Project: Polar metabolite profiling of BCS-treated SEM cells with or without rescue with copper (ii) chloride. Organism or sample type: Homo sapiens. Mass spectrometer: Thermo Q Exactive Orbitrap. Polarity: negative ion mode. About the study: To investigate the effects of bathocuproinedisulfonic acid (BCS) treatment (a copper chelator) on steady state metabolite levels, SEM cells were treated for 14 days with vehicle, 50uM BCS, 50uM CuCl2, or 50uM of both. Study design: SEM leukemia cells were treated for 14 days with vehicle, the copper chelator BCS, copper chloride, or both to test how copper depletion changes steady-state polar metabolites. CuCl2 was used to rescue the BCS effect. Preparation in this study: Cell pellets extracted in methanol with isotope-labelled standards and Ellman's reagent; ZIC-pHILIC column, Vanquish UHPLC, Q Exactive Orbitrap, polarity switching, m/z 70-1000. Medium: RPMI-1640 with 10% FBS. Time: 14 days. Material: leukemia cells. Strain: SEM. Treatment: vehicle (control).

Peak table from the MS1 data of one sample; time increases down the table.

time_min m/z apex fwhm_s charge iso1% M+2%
12.93 250.966 3.6e5 17 - - -
12.93 251.974 3.1e5 20 - - -
12.93 208.992 1.4e5 20 - - -
12.93 236.020 1.3e5 11 1 8 -
12.98 189.004 9.7e5 11 1 7 -
12.98 197.009 3.3e5 17 - - -
13.00 233.030 4.1e5 13 1 12 -
13.02 375.058 3.1e5 26 1 15 -
13.03 381.032 8.5e5 11 1 15 -
13.03 145.014 1.9e5 17 - - -
13.05 353.037 2.9e5 13 1 14 -
13.05 198.005 2.9e5 90 - - -
13.05 237.871 2.3e5 21 - - -
13.11 271.010 4.0e5 12 1 10 -
13.11 309.047 2.5e5 17 - - -
13.11 345.047 2.1e5 17 - - -
13.11 331.031 1.1e5 76 - - -
13.11 162.894 1.1e5 24 - - -
13.13 521.983 1.6e6 15 1 11 4
13.13 543.953 9.5e5 17 1 28 19
13.13 273.025 4.0e5 14 1 15 -
13.13 565.936 1.8e5 17 1 30 -
13.13 543.951 1.1e6 18 1 25 17
13.13 271.473 3.7e5 17 - - -
13.13 240.871 3.1e5 28 - - -
13.13 238.870 2.3e5 26 - - -
13.13 239.872 1.5e5 22 - - -
13.13 242.873 1.2e5 26 - - -
13.15 234.872 2.0e5 26 - - -
13.15 243.015 1.3e5 29 - - -
13.16 579.029 3.6e5 12 1 19 -
13.16 236.871 1.4e5 23 - - -
13.21 229.959 1.4e5 40 - - -
13.21 405.068 1.2e5 21 1 23 -
13.21 273.008 1.0e5 13 - - -
13.23 231.015 8.1e5 13 1 10 -
13.23 159.030 7.2e5 14 - - -
13.23 261.025 5.3e5 12 1 10 -
13.23 189.041 2.1e5 17 - - -
13.25 313.998 4.9e5 11 1 14 -
13.25 245.030 2.2e5 16 - - -
13.26 235.954 1.3e5 8 - - -
13.28 187.966 2.7e5 11 - - -
13.28 303.015 1.3e5 11 - - -
13.28 151.004 1.3e5 14 - - -
13.28 143.976 1.0e5 11 - - -
13.33 255.015 5.5e5 12 1 12 -
13.33 211.025 1.6e5 14 - - -
13.33 203.020 1.3e5 12 - - -
13.36 215.997 3.2e5 15 - - -
13.39 257.030 2.8e5 12 - - -
13.41 215.020 1.7e5 15 - - -
13.44 276.932 1.7e5 297 - - -
13.46 213.004 2.4e5 12 - - -
13.54 225.004 1.3e5 18 - - -
13.56 166.054 6.7e5 63 1 7 -
13.56 396.970 1.1e5 8 - - -
13.59 140.983 6.5e5 12 1 6 -
13.59 162.960 1.7e5 78 - - -
13.59 313.931 1.1e5 40 - - -
13.62 194.940 1.0e5 72 - - -
13.64 320.896 1.1e5 78 - - -
13.67 193.014 2.2e5 14 - - -
13.77 232.925 4.2e5 40 - - -
13.82 258.921 3.0e5 328 - - -
13.84 209.009 1.2e5 11 - - -
13.87 289.020 1.5e5 18 - - -
13.87 294.994 1.1e5 12 - - -
13.87 227.020 1.1e5 12 - - -
13.89 271.010 1.0e5 19 - - -
13.89 216.051 6.7e5 11 - - -
13.89 110.025 5.8e5 11 - - -
13.89 502.013 4.0e5 9 1 23 10
13.89 284.041 3.0e5 10 - - -
13.89 172.062 2.0e5 12 - - -
13.89 419.988 2.0e5 9 1 22 -
13.89 423.040 1.3e5 8 - - -
13.89 501.017 1.1e5 11 - - -
13.89 380.000 1.1e5 14 - - -
13.91 342.045 1.7e6 12 1 15 -
13.91 663.116 5.2e5 8 1 27 -
13.91 364.027 4.6e5 12 - - -
13.91 424.036 4.5e5 9 1 17 -
13.91 685.100 2.6e5 9 - - -
13.91 386.009 1.4e5 14 - - -
13.91 641.135 1.4e5 7 - - -
13.92 159.528 6.1e5 12 2 15 -
13.92 358.019 2.2e5 11 1 20 -
13.92 320.082 2.1e5 11 - - -
13.92 196.062 2.0e5 11 - - -
13.92 146.046 1.8e5 17 - - -
13.92 320.078 1.4e5 8 - - -
13.92 440.010 1.2e5 9 - - -
13.95 128.035 8.0e5 21 1 6 -
13.95 157.014 2.9e5 11 - - -
13.95 303.037 1.4e5 15 - - -
14.07 153.113 3.3e5 21 - - -
14.10 128.035 6.2e5 20 - - -
14.10 259.010 2.2e5 13 1 10 -
14.12 166.054 6.5e5 36 - - -
14.15 236.105 1.4e5 353 - - -
14.17 320.896 1.1e5 29 1 22 -
14.28 350.861 1.8e5 50 - - -
14.40 272.883 8.9e5 56 - - -
14.40 117.929 2.0e5 44 - - -
14.40 92.022 1.7e5 531 - - -
14.40 192.912 1.6e5 53 - - -
14.42 273.883 1.8e5 56 - - -
14.45 116.929 1.6e6 53 - - -
14.45 193.014 1.0e5 12 - - -
14.48 293.176 1.1e6 388 1 20 -
14.48 154.948 9.2e5 33 - - -
14.48 128.035 6.4e5 41 - - -
14.48 195.906 4.6e5 56 - - -
14.48 163.074 3.5e5 50 - - -
14.48 237.125 2.0e5 376 - - -
14.50 131.083 1.1e6 21 1 6 -
14.50 379.207 1.7e5 17 - - -
14.50 235.079 1.7e5 24 - - -
14.50 196.903 1.1e5 59 - - -
14.53 195.086 5.5e5 24 1 8 -
14.53 138.093 4.0e5 21 - - -
14.53 178.060 2.5e5 24 - - -
14.53 369.199 2.3e5 16 1 16 -
14.53 154.062 1.9e5 53 - - -
14.53 156.078 1.3e5 21 - - -
14.55 182.109 1.2e5 21 - - -
14.58 154.947 1.1e6 216 - - -
14.58 205.095 2.6e5 21 - - -
14.60 173.958 3.3e5 251 - - -
14.60 233.971 1.9e5 17 - - -
14.75 235.954 1.1e5 6 - - -
14.78 209.009 1.7e5 17 - - -
14.88 143.108 9.8e5 12 - - -
15.01 135.030 4.5e5 209 - - -
15.01 252.999 1.4e5 32 - - -
15.04 320.896 1.1e5 217 - - -
15.11 138.020 8.2e5 29 - - -
15.11 166.054 6.3e5 18 - - -
15.11 381.970 2.4e5 26 - - -
15.11 155.947 1.2e5 242 - - -
15.14 143.108 1.0e6 34 - - -
15.19 298.914 1.7e5 198 - - -
15.21 128.035 6.1e5 20 1 8 -
15.27 166.054 6.4e5 11 - - -
15.27 313.931 1.4e5 87 - - -
15.27 381.988 1.4e5 12 - - -
15.29 121.029 9.2e5 6 - - -
15.37 94.993 2.4e5 104 - - -
15.39 121.029 8.9e5 6 - - -
15.42 213.982 6.2e5 17 1 10 6
15.44 166.054 6.4e5 8 - - -
15.49 378.988 3.0e5 16 - - -
15.57 128.035 6.3e5 14 - - -
15.57 156.944 1.0e5 250 - - -
15.60 235.954 1.1e5 5 - - -
15.70 166.054 6.3e5 15 - - -
15.70 90.971 1.0e5 381 - - -
15.73 232.925 6.1e5 222 - - -
15.73 174.955 2.3e5 250 - - -
15.73 245.954 1.3e5 20 - - -
15.78 444.948 4.6e5 18 - - -
15.83 121.029 8.2e5 9 - - -
15.85 336.899 1.8e5 101 - - -
15.88 143.108 1.0e6 17 - - -
15.88 115.076 9.2e5 12 - - -
15.88 166.054 6.3e5 14 - - -
15.90 351.003 2.0e5 15 - - -
15.93 271.987 1.1e5 13 - - -
15.96 292.892 2.3e5 84 - - -
15.96 170.997 1.8e5 75 - - -
15.96 467.141 1.6e5 78 - - -
15.96 233.924 1.0e5 147 - - -
15.98 128.035 6.2e5 43 - - -
16.08 121.029 9.4e5 11 - - -
16.08 115.076 9.2e5 24 - - -
16.08 166.054 6.3e5 11 - - -
16.13 214.984 1.4e5 14 - - -
16.13 208.935 1.2e5 110 - - -
16.19 194.940 1.2e5 187 - - -
16.21 121.029 7.6e5 6 - - -
16.21 166.054 6.3e5 38 - - -
16.24 231.974 4.7e5 17 1 13 -
16.34 121.029 8.8e5 8 - - -
16.47 484.880 2.2e5 59 1 29 -
16.49 261.966 9.8e5 16 1 6 4
16.49 143.108 7.8e5 9 - - -
16.56 407.902 1.7e5 80 - - -
16.59 406.903 7.6e5 98 - - -
16.62 138.020 7.5e5 29 - - -
16.62 408.900 1.0e5 92 - - -
16.64 115.076 7.3e5 14 - - -
16.64 310.902 2.1e5 83 - - -
16.67 170.997 1.3e5 62 - - -
16.70 169.098 1.0e5 369 - - -
16.72 121.029 8.1e5 8 - - -
16.72 221.155 1.1e5 138 - - -
16.75 143.108 8.3e5 20 - - -
16.80 128.035 5.8e5 29 - - -
16.80 76.970 4.0e5 29 - - -
